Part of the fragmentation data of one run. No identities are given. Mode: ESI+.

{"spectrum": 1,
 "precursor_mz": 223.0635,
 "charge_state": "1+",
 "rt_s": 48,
 "peak_mz": [56.965,73.048,91.058,131.002,149.012,167.023,207.033,209.011,218.002,223.066],
 "int": [18.8,13.0,12.9,39.5,100.0,28.5,12.3,21.0,15.3,24.3]}

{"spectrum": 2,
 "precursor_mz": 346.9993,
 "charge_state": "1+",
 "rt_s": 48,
 "peak_mz": [161.029,173.014,191.025,217.040,235.051,247.050,254.996,265.017,275.046,283.028],
 "int": [48.1,11.6,13.3,19.6,20.4,14.1,13.4,61.7,14.4,100.0]}

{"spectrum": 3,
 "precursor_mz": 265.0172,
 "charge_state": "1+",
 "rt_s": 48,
 "peak_mz": [134.999,161.014,173.014,179.025,191.025,199.030,209.035,217.040,235.051,247.052],
 "int": [31.0,67.2,59.2,42.6,100.0,35.9,66.4,80.6,74.5,40.0]}

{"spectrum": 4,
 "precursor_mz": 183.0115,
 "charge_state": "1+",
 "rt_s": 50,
 "peak_mz": [98.978,116.989,126.985,134.999,144.983,153.009,160.081,162.994,172.978,183.011],
 "int": [4.8,9.9,3.3,28.3,7.7,14.8,3.3,51.3,5.8,100.0]}

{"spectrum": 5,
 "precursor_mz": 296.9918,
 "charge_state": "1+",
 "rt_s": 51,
 "peak_mz": [91.058,135.112,183.011,190.988,212.970,218.983,238.986,258.963,268.997,283.031],
 "int": [4.8,4.8,49.9,5.0,10.1,9.4,12.9,7.9,100.0,18.8]}

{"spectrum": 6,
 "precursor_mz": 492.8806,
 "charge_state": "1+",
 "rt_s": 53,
 "peak_mz": [90.977,106.951,158.963,174.014,174.938,218.039,220.931,224.251,235.066,288.919],
 "int": [31.2,100.0,6.2,6.4,11.5,6.4,19.7,9.4,9.5,26.1]}

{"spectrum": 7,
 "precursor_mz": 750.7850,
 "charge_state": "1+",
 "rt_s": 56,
 "peak_mz": [106.951,122.925,174.938,190.912,229.979,242.926,258.899,274.872,293.746,303.327],
 "int": [16.5,100.0,10.8,17.5,3.8,16.8,33.4,5.5,2.9,4.5]}

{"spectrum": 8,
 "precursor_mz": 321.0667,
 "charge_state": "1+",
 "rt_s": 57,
 "peak_mz": [62.982,128.071,129.074,146.019,174.014,174.998,192.024,202.008,321.066],
 "int": [14.1,3.3,2.7,3.3,29.4,15.3,100.0,4.5,17.6]}

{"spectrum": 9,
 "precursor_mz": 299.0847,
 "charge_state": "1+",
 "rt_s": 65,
 "peak_mz": [73.048,91.058,124.037,152.032,153.016,170.042,281.075,282.060,283.029,285.030],
 "int": [4.6,3.7,15.5,61.9,3.1,100.0,11.7,16.0,13.7,6.5]}

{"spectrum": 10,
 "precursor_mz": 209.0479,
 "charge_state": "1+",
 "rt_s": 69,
 "peak_mz": [73.875,83.049,85.029,111.044,135.023,164.994,173.039,194.998,207.032,209.046],
 "int": [15.9,44.6,54.6,30.1,36.1,22.4,23.3,19.9,40.9,100.0]}

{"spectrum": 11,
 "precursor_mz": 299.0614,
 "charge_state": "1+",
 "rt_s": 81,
 "peak_mz": [73.048,86.109,140.859,170.079,217.071,217.096,281.050,283.029,285.028,299.061],
 "int": [6.0,4.6,4.5,5.9,6.8,22.7,9.6,21.1,7.8,100.0]}

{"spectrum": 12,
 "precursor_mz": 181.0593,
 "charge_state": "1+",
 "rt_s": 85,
 "peak_mz": [141.041,152.057,153.064,181.059],
 "int": [2.9,89.7,23.7,100.0]}

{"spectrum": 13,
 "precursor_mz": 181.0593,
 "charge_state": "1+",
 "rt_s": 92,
 "peak_mz": [80.946,105.102,116.966,135.100,141.040,142.981,152.057,153.064,154.983,181.059],
 "int": [3.4,2.5,7.1,12.7,3.0,5.8,76.8,23.5,5.0,100.0]}

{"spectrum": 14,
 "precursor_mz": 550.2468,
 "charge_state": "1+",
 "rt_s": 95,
 "peak_mz": [164.068,166.084,208.095,220.942,259.079,282.131,291.105,444.184,518.221,550.246],
 "int": [15.2,12.3,17.4,11.2,16.1,26.7,11.0,13.9,61.8,100.0]}

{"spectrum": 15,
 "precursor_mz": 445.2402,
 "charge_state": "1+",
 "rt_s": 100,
 "peak_mz": [86.097,87.056,91.058,143.117,170.044,172.797,187.072,204.098,307.081,359.030],
 "int": [100.0,9.9,7.9,10.9,16.0,6.1,13.4,15.6,6.8,8.0]}

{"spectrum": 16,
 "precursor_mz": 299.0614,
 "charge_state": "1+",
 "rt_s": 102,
 "peak_mz": [73.047,281.052,283.029,285.028,299.061],
 "int": [4.3,4.6,17.6,10.0,100.0]}

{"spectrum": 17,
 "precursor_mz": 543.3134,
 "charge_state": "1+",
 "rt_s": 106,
 "peak_mz": [70.066,74.061,74.097,105.037,154.930,187.108,217.119,221.983,288.153,452.214],
 "int": [56.7,6.2,26.6,4.1,4.4,100.0,8.9,10.8,4.9,8.0]}

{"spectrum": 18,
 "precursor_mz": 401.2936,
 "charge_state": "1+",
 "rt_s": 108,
 "peak_mz": [74.097,158.850,183.162,303.313,362.733],
 "int": [100.0,4.3,13.9,6.0,5.2]}

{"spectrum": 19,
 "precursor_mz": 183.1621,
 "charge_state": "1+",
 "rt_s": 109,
 "peak_mz": [57.070,74.097,90.904,108.914,116.965,120.914,138.924,152.940,164.985,170.976],
 "int": [7.2,100.0,5.0,5.3,5.7,7.9,5.7,6.8,18.4,4.9]}

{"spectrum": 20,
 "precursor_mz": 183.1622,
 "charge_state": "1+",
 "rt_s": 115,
 "peak_mz": [57.071,74.097,90.904,108.914,116.966,120.914,134.930,138.924,152.939,164.984],
 "int": [7.3,100.0,4.7,4.1,5.7,7.6,3.7,4.2,6.6,13.9]}

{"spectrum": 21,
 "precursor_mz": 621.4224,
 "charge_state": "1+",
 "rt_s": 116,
 "peak_mz": [53.954,74.097,147.185,183.163,185.159,543.504],
 "int": [3.8,100.0,14.1,50.7,9.8,4.6]}

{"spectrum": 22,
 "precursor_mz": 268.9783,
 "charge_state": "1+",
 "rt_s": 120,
 "peak_mz": [68.027,96.005,131.001,149.012,177.007,191.889,224.249,268.977],
 "int": [2.7,3.1,4.9,12.2,9.4,2.7,4.6,100.0]}

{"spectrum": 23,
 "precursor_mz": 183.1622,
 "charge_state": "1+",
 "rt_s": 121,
 "peak_mz": [57.071,74.097,90.904,108.914,116.966,120.914,146.974,152.940,164.984,170.977],
 "int": [9.0,100.0,5.0,4.9,5.3,6.4,4.8,6.6,14.9,3.6]}

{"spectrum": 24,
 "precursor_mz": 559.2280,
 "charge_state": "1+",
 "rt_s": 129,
 "peak_mz": [186.008,204.017,224.250,271.097,272.080,299.092,300.073,317.102,340.117,432.521],
 "int": [19.3,12.5,8.7,15.8,13.5,37.4,10.4,100.0,10.1,8.9]}

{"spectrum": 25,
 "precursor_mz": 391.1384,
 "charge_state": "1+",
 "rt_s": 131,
 "peak_mz": [140.002,158.012,186.008,204.019,271.095,272.081,299.090,300.075,317.102,340.117],
 "int": [9.4,8.0,22.1,14.8,14.9,14.2,29.8,12.9,100.0,8.4]}

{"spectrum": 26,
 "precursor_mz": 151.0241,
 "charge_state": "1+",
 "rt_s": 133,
 "peak_mz": [95.050,109.065,110.061,123.044,133.035,151.024],
 "int": [63.6,37.1,26.9,33.0,87.8,100.0]}

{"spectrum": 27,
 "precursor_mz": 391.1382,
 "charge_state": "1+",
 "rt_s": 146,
 "peak_mz": [140.002,158.013,186.008,204.018,271.096,272.081,299.092,300.075,317.102,340.117],
 "int": [12.9,11.2,22.0,12.2,16.3,12.9,27.8,9.3,100.0,8.4]}

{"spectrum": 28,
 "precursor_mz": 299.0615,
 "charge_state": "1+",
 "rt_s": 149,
 "peak_mz": [73.047,140.002,158.012,186.007,204.017,266.999,281.052,283.030,285.027,299.061],
 "int": [5.3,6.2,6.2,4.5,6.4,5.8,9.6,26.8,4.8,100.0]}

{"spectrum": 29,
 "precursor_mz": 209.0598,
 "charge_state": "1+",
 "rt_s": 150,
 "peak_mz": [117.013,123.023,133.007,135.023,149.039,153.033,161.038,173.039,191.049,209.060],
 "int": [6.2,52.5,12.4,100.0,7.7,34.5,14.1,30.6,7.6,69.6]}

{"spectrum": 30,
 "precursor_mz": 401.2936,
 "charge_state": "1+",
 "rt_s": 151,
 "peak_mz": [52.961,53.914,74.097,147.186,148.971,183.162,216.774,303.326,379.469],
 "int": [2.6,2.9,100.0,3.2,2.9,11.8,23.1,7.2,3.1]}

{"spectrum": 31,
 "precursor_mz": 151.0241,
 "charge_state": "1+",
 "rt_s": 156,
 "peak_mz": [63.900,103.025,103.051,103.064,117.133,121.840,133.034,151.024],
 "int": [19.1,27.0,18.8,20.7,20.4,25.3,100.0,69.0]}

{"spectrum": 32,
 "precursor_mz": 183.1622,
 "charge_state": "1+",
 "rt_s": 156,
 "peak_mz": [57.070,74.097,90.904,116.966,120.914,126.925,138.924,152.940,164.984,170.977],
 "int": [7.2,100.0,7.2,4.8,9.1,4.3,4.9,9.9,18.1,4.5]}

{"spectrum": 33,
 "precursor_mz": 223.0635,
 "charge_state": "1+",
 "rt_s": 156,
 "peak_mz": [56.965,73.047,91.058,131.002,149.012,166.048,167.023,207.033,209.012,223.065],
 "int": [20.1,21.5,17.9,41.6,100.0,7.8,24.8,21.9,30.3,42.4]}

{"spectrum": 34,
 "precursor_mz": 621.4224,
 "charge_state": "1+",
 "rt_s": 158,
 "peak_mz": [74.097,147.186,183.162,185.159,224.264],
 "int": [100.0,5.6,51.1,14.9,4.4]}

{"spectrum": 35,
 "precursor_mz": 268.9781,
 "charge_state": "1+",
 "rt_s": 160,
 "peak_mz": [131.002,149.012,165.082,177.006,198.086,198.814,215.140,216.864,216.891,268.978],
 "int": [5.7,8.1,2.2,7.3,2.5,2.3,2.2,10.6,8.1,100.0]}

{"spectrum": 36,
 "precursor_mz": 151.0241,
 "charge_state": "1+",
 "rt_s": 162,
 "peak_mz": [61.014,67.891,103.024,109.065,133.035,151.024],
 "int": [24.6,21.5,26.5,26.8,100.0,82.9]}

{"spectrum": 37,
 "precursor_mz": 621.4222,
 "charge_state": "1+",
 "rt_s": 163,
 "peak_mz": [74.097,90.998,115.884,147.185,183.162,185.159,199.777,445.708,511.877,514.017],
 "int": [100.0,3.1,3.2,10.3,42.8,13.3,3.5,3.3,3.4,3.6]}

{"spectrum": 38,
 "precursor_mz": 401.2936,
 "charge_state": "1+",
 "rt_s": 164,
 "peak_mz": [74.097,82.971,147.186,183.162,218.016,218.041,270.183],
 "int": [100.0,2.0,3.9,13.7,10.9,4.7,2.3]}

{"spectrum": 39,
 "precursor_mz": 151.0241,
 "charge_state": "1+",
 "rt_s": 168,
 "peak_mz": [81.070,95.086,109.065,133.035,151.024],
 "int": [25.4,31.5,34.2,78.6,100.0]}

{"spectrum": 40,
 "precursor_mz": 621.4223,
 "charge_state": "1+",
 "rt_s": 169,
 "peak_mz": [74.097,147.185,183.162,185.159,299.185,434.798,593.221],
 "int": [100.0,8.0,49.8,11.3,3.8,3.2,4.1]}

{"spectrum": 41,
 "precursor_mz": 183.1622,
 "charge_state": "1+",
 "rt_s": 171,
 "peak_mz": [57.071,74.097,90.904,108.914,116.966,120.914,138.924,152.940,155.056,164.984],
 "int": [9.7,100.0,5.8,6.5,5.6,6.2,7.0,8.8,11.2,16.7]}

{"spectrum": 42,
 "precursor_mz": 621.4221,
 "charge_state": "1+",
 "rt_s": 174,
 "peak_mz": [74.097,75.033,102.874,147.185,183.162,185.160,244.916,308.815],
 "int": [100.0,5.8,5.7,8.7,46.0,14.0,5.9,5.8]}

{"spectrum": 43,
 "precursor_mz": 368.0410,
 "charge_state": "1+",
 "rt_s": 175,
 "peak_mz": [219.830,219.855,255.987,280.996,295.012,303.326,307.986,310.000,313.023,337.022],
 "int": [11.5,9.7,28.3,28.1,100.0,7.5,7.2,16.2,17.2,7.8]}

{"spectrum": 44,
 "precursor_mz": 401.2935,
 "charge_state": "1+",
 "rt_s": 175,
 "peak_mz": [60.065,74.097,183.162,218.012,303.319],
 "int": [4.4,100.0,14.1,19.4,5.6]}

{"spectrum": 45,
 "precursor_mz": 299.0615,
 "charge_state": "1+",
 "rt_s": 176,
 "peak_mz": [73.047,78.883,91.058,183.820,221.050,281.051,283.030,285.030,297.050,299.061],
 "int": [4.4,3.6,5.3,3.6,9.9,4.6,19.5,5.0,3.7,100.0]}

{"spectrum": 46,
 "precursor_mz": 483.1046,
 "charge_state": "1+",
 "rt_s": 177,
 "peak_mz": [123.939,257.021,261.030,279.039,297.050,303.324,328.722,373.973,440.100,483.103],
 "int": [5.6,7.9,9.6,94.0,100.0,10.8,5.3,5.6,5.9,21.8]}

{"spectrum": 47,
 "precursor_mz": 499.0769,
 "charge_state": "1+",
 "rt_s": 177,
 "peak_mz": [180.076,198.087,255.990,277.002,295.012,297.028,318.028,320.007,338.021,499.078],
 "int": [5.8,15.1,3.4,9.9,100.0,6.7,3.8,12.9,3.8,17.5]}

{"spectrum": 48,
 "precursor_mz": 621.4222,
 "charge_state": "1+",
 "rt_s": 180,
 "peak_mz": [57.914,67.100,74.097,147.186,183.162,185.159,613.674],
 "int": [4.8,7.0,100.0,8.9,52.2,15.9,5.5]}

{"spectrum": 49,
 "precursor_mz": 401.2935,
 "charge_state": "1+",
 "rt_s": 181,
 "peak_mz": [65.892,74.097,78.075,84.888,94.063,147.185,183.162,214.191,218.011,318.116],
 "int": [2.5,100.0,2.6,2.5,2.6,4.6,11.5,2.5,10.3,3.0]}

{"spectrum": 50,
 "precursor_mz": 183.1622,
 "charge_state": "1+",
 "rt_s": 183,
 "peak_mz": [57.070,74.097,84.056,90.904,108.914,116.965,120.914,152.940,155.056,164.985],
 "int": [8.1,100.0,4.6,6.0,4.7,5.7,6.8,8.1,23.6,16.4]}

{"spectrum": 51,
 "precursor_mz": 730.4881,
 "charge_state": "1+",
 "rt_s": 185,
 "peak_mz": [74.097,147.186,166.124,183.162,184.165,185.159,274.060,292.231,303.335,334.282],
 "int": [100.0,13.4,5.0,82.4,4.5,12.2,5.0,6.0,6.5,4.4]}

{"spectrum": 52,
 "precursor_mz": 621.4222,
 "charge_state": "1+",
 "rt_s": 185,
 "peak_mz": [74.097,79.884,113.039,147.186,183.162,185.159,245.740,340.309,548.242],
 "int": [100.0,3.6,3.8,11.8,54.2,12.0,4.1,3.8,4.7]}

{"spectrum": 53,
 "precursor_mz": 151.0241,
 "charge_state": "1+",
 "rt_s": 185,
 "peak_mz": [60.076,85.014,107.085,109.065,123.080,133.035,151.024],
 "int": [26.4,30.3,26.4,44.1,25.5,85.8,100.0]}

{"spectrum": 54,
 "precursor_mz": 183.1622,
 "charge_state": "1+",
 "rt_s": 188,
 "peak_mz": [57.070,74.097,90.904,116.966,120.914,134.929,138.924,146.974,152.940,164.984],
 "int": [8.5,100.0,4.8,4.3,6.3,4.1,4.4,3.6,7.6,16.3]}

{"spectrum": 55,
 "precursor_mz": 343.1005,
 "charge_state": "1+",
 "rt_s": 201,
 "peak_mz": [125.005,230.078,231.062,241.046,258.073,273.082,275.100,283.069,300.095,343.101],
 "int": [7.3,9.8,5.8,6.8,8.1,6.1,30.6,7.0,100.0,59.1]}

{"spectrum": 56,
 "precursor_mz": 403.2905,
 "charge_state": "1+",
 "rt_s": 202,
 "peak_mz": [73.897,74.097,125.100,161.108,183.162,185.159,226.108,270.720],
 "int": [4.3,100.0,5.2,4.8,11.0,5.0,4.9,5.2]}

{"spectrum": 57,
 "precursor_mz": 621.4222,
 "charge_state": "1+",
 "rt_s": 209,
 "peak_mz": [74.097,147.186,183.162,185.160,237.150,303.326,309.728,328.902,416.848,440.855],
 "int": [100.0,9.3,52.0,14.0,3.4,4.8,3.5,3.3,4.0,3.1]}

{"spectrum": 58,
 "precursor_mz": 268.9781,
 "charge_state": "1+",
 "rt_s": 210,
 "peak_mz": [79.976,131.002,149.012,177.008,228.753,230.115,268.977],
 "int": [3.6,4.2,9.3,10.0,3.4,4.0,100.0]}

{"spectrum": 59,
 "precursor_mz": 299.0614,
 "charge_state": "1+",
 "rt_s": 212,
 "peak_mz": [73.047,91.058,107.900,214.916,225.017,227.098,266.998,281.052,283.029,299.061],
 "int": [4.9,4.8,3.9,4.7,6.5,4.2,7.0,7.8,20.7,100.0]}

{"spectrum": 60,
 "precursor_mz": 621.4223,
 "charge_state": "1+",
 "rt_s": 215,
 "peak_mz": [74.097,147.186,183.162,185.160,200.159,216.875,216.902,303.323],
 "int": [100.0,10.3,51.6,16.6,4.7,14.8,11.5,7.8]}

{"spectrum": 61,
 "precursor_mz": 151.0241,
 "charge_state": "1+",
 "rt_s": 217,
 "peak_mz": [50.894,64.058,133.034,151.024],
 "int": [15.9,15.2,100.0,57.3]}

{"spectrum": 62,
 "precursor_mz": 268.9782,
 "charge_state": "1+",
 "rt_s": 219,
 "peak_mz": [54.056,73.047,131.001,149.012,177.007,195.017,263.084,266.996,268.977],
 "int": [3.5,3.3,6.4,11.4,11.1,4.8,3.6,4.3,100.0]}

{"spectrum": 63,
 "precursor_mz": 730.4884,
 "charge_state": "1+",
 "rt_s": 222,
 "peak_mz": [73.042,74.097,147.185,182.085,183.162,185.159,266.961,303.329,403.292],
 "int": [4.3,100.0,12.3,4.6,97.7,16.2,5.2,6.7,5.1]}

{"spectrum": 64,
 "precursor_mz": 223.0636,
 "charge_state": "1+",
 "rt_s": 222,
 "peak_mz": [56.965,91.058,131.002,149.012,165.065,166.048,166.067,167.023,209.011,223.065],
 "int": [16.1,17.3,41.7,100.0,22.9,14.8,45.4,27.4,22.0,29.2]}

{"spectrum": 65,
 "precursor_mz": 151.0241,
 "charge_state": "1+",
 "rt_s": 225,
 "peak_mz": [133.035,151.024],
 "int": [100.0,80.7]}

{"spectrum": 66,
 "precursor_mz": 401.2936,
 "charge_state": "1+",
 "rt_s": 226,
 "peak_mz": [71.889,72.081,74.097,75.944,183.162,216.775,288.350,289.816,303.343],
 "int": [3.2,4.3,100.0,3.2,10.1,23.3,2.8,2.8,3.1]}

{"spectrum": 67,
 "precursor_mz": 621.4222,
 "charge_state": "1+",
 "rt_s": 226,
 "peak_mz": [74.097,76.019,82.093,147.185,183.162,185.159,220.926,317.188,317.227,400.844],
 "int": [100.0,4.3,3.8,10.7,48.7,12.2,8.2,5.5,5.0,4.5]}

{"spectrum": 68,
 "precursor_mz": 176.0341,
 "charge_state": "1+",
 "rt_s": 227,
 "peak_mz": [56.965,130.011,139.016,148.021,149.011,157.026,166.031],
 "int": [7.7,4.5,10.8,100.0,2.6,82.3,4.3]}

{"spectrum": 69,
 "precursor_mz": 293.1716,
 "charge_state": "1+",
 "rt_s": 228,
 "peak_mz": [57.070,72.938,74.097,94.132,149.024,171.797,220.083,274.987],
 "int": [10.5,4.1,100.0,4.4,5.8,3.8,31.1,5.7]}

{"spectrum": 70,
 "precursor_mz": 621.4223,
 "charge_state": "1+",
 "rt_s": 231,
 "peak_mz": [74.097,106.015,140.830,147.186,156.838,183.162,185.159,219.113,268.156,617.612],
 "int": [100.0,3.6,2.8,8.5,3.3,50.0,10.0,11.8,3.3,3.6]}

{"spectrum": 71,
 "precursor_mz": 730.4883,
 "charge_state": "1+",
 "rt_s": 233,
 "peak_mz": [74.097,93.965,147.185,183.162,185.159,218.020,292.225,303.321,471.797,579.346],
 "int": [100.0,4.6,13.4,83.2,18.8,23.4,4.7,5.6,4.9,4.7]}

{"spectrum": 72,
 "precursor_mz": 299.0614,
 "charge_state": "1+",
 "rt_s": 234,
 "peak_mz": [73.047,91.072,143.043,175.201,223.082,281.051,283.029,285.027,299.061],
 "int": [4.6,3.2,3.4,3.7,5.1,6.6,15.5,5.3,100.0]}

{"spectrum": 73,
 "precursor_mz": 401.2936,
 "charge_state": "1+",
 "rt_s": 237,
 "peak_mz": [74.097,147.186,183.163,216.778,303.340],
 "int": [100.0,3.3,10.6,16.7,3.8]}

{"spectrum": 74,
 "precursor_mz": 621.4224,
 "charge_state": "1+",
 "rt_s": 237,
 "peak_mz": [74.097,111.049,147.185,183.162,185.159,319.357,327.268,526.115,562.261],
 "int": [100.0,3.4,9.7,56.6,13.0,4.0,3.3,3.6,3.1]}

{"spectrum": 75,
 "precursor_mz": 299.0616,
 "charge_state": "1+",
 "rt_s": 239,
 "peak_mz": [65.029,180.838,221.056,283.029,285.029,299.061],
 "int": [4.6,5.2,16.1,13.6,6.4,100.0]}

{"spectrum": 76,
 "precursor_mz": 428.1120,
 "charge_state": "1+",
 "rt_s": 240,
 "peak_mz": [76.022,116.016,121.029,142.032,162.023,179.048,196.042,224.037,233.059,281.060],
 "int": [4.9,4.1,100.0,3.8,5.2,7.2,14.6,6.2,3.6,13.4]}

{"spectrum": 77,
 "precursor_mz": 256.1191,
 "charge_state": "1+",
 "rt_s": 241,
 "peak_mz": [101.959,165.064,199.191,217.804,256.118],
 "int": [2.2,100.0,2.3,12.3,13.7]}

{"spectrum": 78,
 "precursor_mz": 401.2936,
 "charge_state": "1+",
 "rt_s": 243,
 "peak_mz": [74.097,139.990,147.185,148.172,183.163,216.779,229.090,303.308],
 "int": [100.0,2.2,3.1,2.1,12.4,17.9,2.3,2.6]}

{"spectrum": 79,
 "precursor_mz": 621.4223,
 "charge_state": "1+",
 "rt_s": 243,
 "peak_mz": [74.097,147.185,172.915,183.162,185.159,193.989,303.319,401.993,442.327],
 "int": [100.0,11.1,2.9,49.2,10.4,3.0,3.5,3.0,3.8]}

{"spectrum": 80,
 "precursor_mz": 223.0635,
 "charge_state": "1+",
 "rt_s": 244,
 "peak_mz": [56.965,73.047,91.058,131.002,149.012,166.067,167.022,207.032,209.012,223.066],
 "int": [21.2,17.5,16.2,36.6,100.0,12.3,24.0,10.5,20.7,32.2]}

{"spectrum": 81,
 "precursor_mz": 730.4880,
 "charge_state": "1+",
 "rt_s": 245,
 "peak_mz": [74.097,87.083,147.186,183.162,185.159,204.031,303.317,374.805],
 "int": [93.6,6.2,13.3,100.0,14.5,5.8,6.9,5.3]}

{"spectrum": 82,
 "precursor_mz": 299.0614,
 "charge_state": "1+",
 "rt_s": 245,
 "peak_mz": [61.011,223.073,223.094,281.051,283.030,285.028,299.061],
 "int": [4.9,9.2,5.2,11.4,12.7,7.5,100.0]}

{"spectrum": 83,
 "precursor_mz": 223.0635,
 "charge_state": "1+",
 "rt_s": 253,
 "peak_mz": [56.965,73.047,91.058,131.002,149.012,166.068,167.023,207.033,209.012,223.066],
 "int": [21.9,18.0,17.8,45.7,100.0,9.2,25.3,24.8,27.0,33.1]}

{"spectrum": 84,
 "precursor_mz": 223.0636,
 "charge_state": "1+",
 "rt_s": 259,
 "peak_mz": [56.965,73.047,91.058,131.001,149.012,166.068,167.022,207.033,209.011,223.066],
 "int": [16.8,21.9,12.2,47.4,100.0,9.2,20.9,17.4,27.4,24.5]}

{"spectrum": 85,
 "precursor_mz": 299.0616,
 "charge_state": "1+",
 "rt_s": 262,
 "peak_mz": [54.991,159.013,268.167,281.052,282.927,283.031,285.028,299.061],
 "int": [5.3,4.1,4.9,4.7,4.9,21.5,7.2,100.0]}

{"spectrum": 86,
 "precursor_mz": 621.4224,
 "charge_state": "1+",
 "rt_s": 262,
 "peak_mz": [54.896,74.097,147.186,183.162,185.159,216.872,216.899,249.219,303.340,389.379],
 "int": [2.9,100.0,9.1,52.1,9.7,9.3,13.2,2.9,4.3,3.0]}

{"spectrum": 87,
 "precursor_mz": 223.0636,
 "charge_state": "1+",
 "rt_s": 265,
 "peak_mz": [56.965,73.047,91.058,131.002,149.012,166.048,167.023,207.033,209.012,223.063],
 "int": [16.5,16.8,14.0,36.0,100.0,7.7,27.2,16.6,13.6,19.2]}

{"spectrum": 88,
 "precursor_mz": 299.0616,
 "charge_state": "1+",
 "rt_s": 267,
 "peak_mz": [221.063,268.997,283.027,285.028,299.061],
 "int": [11.8,8.5,11.2,10.5,100.0]}

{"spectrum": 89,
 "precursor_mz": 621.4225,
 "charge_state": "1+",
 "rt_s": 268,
 "peak_mz": [74.097,147.185,183.162,185.159,216.862,216.883,303.334,529.607],
 "int": [100.0,8.6,51.0,13.6,2.7,24.8,6.2,3.2]}

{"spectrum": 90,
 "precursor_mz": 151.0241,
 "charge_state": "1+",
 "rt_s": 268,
 "peak_mz": [133.034,151.024],
 "int": [100.0,83.5]}

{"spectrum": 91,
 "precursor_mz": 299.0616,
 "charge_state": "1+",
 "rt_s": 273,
 "peak_mz": [58.017,68.000,73.047,91.058,221.059,225.974,266.996,283.030,299.061],
 "int": [5.1,5.0,5.1,5.5,10.7,5.6,5.8,24.6,100.0]}

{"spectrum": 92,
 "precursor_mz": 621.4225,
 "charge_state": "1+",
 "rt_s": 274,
 "peak_mz": [62.041,74.097,147.185,183.162,185.159,216.885,303.340,432.388],
 "int": [3.4,100.0,11.9,56.1,13.6,25.9,6.5,3.8]}

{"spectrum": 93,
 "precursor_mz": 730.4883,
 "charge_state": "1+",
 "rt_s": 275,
 "peak_mz": [73.046,74.097,147.185,183.162,185.159,218.032,294.225,303.322,371.673,460.375],
 "int": [3.4,100.0,13.1,94.3,21.0,19.2,4.1,6.0,4.3,4.2]}

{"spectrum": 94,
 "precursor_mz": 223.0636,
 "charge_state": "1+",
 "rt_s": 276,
 "peak_mz": [56.965,73.047,91.058,131.002,149.012,167.023,207.033,209.012,218.164,223.066],
 "int": [20.6,13.4,15.6,50.0,100.0,27.0,11.7,19.6,22.7,26.4]}

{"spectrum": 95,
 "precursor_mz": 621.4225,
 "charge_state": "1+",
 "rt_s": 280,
 "peak_mz": [74.097,147.186,183.162,185.160,216.874,303.331,339.311,355.195],
 "int": [100.0,11.0,48.7,10.0,19.8,7.0,3.2,3.1]}

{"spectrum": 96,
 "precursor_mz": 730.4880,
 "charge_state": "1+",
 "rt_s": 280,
 "peak_mz": [74.097,147.186,161.996,183.162,185.158,218.013,218.038,294.226,303.323,645.088],
 "int": [100.0,14.2,4.3,89.5,20.6,8.5,10.7,5.3,8.7,3.9]}

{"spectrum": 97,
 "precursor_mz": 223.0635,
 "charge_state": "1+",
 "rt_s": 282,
 "peak_mz": [56.965,73.047,91.058,131.002,149.012,167.023,207.033,209.011,218.162,223.063],
 "int": [16.5,12.5,13.5,38.7,100.0,25.1,10.8,17.5,22.3,19.4]}

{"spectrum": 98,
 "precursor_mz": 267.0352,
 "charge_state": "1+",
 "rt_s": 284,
 "peak_mz": [73.047,91.058,144.064,175.956,218.901,229.000,254.184],
 "int": [100.0,69.9,24.1,24.5,90.5,47.0,24.1]}

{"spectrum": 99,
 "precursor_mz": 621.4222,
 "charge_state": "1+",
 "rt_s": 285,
 "peak_mz": [74.097,147.186,183.162,185.159,196.893,216.888,299.846,303.331,536.468],
 "int": [100.0,10.3,57.7,12.2,3.5,21.9,3.4,7.3,3.9]}

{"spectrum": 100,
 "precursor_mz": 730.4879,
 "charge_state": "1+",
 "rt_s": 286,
 "peak_mz": [74.097,147.186,183.162,185.159,195.778,218.028,239.006,292.228,303.319,574.867],
 "int": [100.0,13.8,94.0,14.5,4.1,21.4,4.9,7.6,4.9,4.1]}

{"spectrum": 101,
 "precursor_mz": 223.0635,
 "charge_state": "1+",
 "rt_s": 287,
 "peak_mz": [56.965,73.047,91.058,112.990,131.001,149.012,167.023,207.033,209.012,223.066],
 "int": [16.6,16.5,12.2,7.0,39.0,100.0,26.5,13.6,16.5,23.6]}

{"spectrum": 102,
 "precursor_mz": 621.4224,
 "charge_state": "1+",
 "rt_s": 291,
 "peak_mz": [74.097,86.060,147.185,165.186,183.162,185.160,347.383],
 "int": [100.0,2.9,13.9,2.7,53.5,12.7,3.0]}

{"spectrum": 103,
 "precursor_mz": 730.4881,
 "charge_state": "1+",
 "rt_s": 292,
 "peak_mz": [74.097,90.966,102.033,147.185,183.162,185.159,218.014,292.228,303.319,401.295],
 "int": [99.8,4.0,3.9,14.7,100.0,19.6,15.8,6.8,4.7,4.8]}

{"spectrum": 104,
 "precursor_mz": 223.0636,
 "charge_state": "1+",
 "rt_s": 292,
 "peak_mz": [56.965,73.047,91.057,100.991,131.002,149.012,167.023,172.028,209.011,223.066],
 "int": [25.9,14.1,11.1,9.0,42.5,100.0,28.1,8.7,17.4,25.5]}

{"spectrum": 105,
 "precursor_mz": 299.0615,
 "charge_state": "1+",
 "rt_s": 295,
 "peak_mz": [180.200,266.997,281.049,283.030,285.029,299.062],
 "int": [5.3,9.9,5.6,17.5,6.4,100.0]}

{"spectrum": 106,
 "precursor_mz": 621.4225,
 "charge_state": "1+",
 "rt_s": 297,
 "peak_mz": [74.097,147.186,180.183,183.162,185.159,492.093,601.563],
 "int": [100.0,6.7,2.8,54.5,13.7,3.1,3.8]}

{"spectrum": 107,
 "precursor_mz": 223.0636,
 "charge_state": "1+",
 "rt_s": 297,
 "peak_mz": [56.965,73.047,91.058,131.002,149.012,167.023,207.033,209.011,218.013,223.063],
 "int": [18.6,11.3,13.6,44.2,100.0,29.7,9.3,15.0,16.9,18.8]}

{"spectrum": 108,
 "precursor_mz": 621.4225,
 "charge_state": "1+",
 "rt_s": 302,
 "peak_mz": [74.097,78.869,91.019,147.185,162.810,183.162,185.159,218.172,218.197,516.862],
 "int": [100.0,2.6,2.6,14.4,3.0,60.4,10.1,8.1,6.7,3.3]}

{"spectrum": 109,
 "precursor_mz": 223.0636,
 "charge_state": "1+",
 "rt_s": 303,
 "peak_mz": [56.965,73.047,91.058,100.991,131.002,149.012,167.023,207.032,209.012,223.063],
 "int": [18.7,8.6,12.9,9.0,35.4,100.0,22.2,9.7,12.4,18.5]}

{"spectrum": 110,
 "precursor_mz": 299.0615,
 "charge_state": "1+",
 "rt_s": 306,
 "peak_mz": [73.047,168.147,221.980,282.146,283.029,285.028,299.061],
 "int": [7.2,6.3,8.5,7.0,19.8,7.4,100.0]}

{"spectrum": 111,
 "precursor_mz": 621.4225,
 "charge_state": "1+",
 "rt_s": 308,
 "peak_mz": [74.097,86.097,147.185,183.162,185.160,216.875,216.901,287.275,303.329],
 "int": [100.0,4.0,11.6,58.6,9.9,11.7,8.5,2.9,6.3]}

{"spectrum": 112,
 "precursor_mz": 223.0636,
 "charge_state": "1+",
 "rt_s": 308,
 "peak_mz": [56.965,73.047,91.058,100.991,131.002,149.012,167.022,207.032,209.012,223.063],
 "int": [21.9,12.5,14.9,6.4,38.0,100.0,22.9,8.5,15.6,19.9]}

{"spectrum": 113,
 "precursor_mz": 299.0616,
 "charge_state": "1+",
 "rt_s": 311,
 "peak_mz": [98.134,211.122,213.048,221.987,222.115,255.095,281.049,283.029,285.027],
 "int": [4.7,6.8,19.6,10.4,7.4,100.0,5.7,18.7,7.8]}

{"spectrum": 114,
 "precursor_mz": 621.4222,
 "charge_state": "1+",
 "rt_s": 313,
 "peak_mz": [74.097,147.185,167.837,183.162,185.159,199.773,216.752,216.777,297.896,303.344],
 "int": [100.0,10.1,3.0,51.9,11.0,2.8,5.2,15.9,2.8,4.4]}

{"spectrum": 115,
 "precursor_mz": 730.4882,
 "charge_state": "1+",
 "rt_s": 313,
 "peak_mz": [74.097,86.097,147.185,183.162,185.159,216.871,216.897,253.810,294.225,303.339],
 "int": [100.0,4.9,17.5,99.1,18.5,15.4,15.6,4.2,5.3,6.0]}

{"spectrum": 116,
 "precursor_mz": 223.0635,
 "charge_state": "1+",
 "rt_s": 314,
 "peak_mz": [56.965,73.047,91.058,112.991,131.002,149.012,167.023,207.033,209.011,223.065],
 "int": [19.8,10.2,14.5,7.6,51.6,100.0,27.5,8.8,21.8,33.6]}

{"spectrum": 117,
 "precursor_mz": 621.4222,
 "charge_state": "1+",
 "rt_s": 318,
 "peak_mz": [53.939,74.097,147.186,183.162,185.159,213.797,216.751,216.777,229.013,303.330],
 "int": [2.5,100.0,8.3,50.3,14.4,2.6,5.9,16.1,2.6,5.7]}

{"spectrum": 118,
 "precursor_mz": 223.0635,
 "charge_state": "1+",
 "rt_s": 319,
 "peak_mz": [56.965,73.047,91.058,131.002,149.012,167.023,172.027,207.032,209.011,223.063],
 "int": [24.3,16.7,12.9,46.1,100.0,34.4,5.5,9.1,17.6,17.3]}

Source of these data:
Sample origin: Synechococcus elongatus
Instrument: Q Exactive HF
Preparation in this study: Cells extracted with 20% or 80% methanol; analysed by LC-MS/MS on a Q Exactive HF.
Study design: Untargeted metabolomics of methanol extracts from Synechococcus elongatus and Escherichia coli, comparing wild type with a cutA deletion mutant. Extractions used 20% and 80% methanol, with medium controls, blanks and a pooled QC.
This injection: genotype: wild type; extract: 20% methanol; strain: PCC 7942
Project: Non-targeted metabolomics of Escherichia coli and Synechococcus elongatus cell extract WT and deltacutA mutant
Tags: CutA, PII-like
Repository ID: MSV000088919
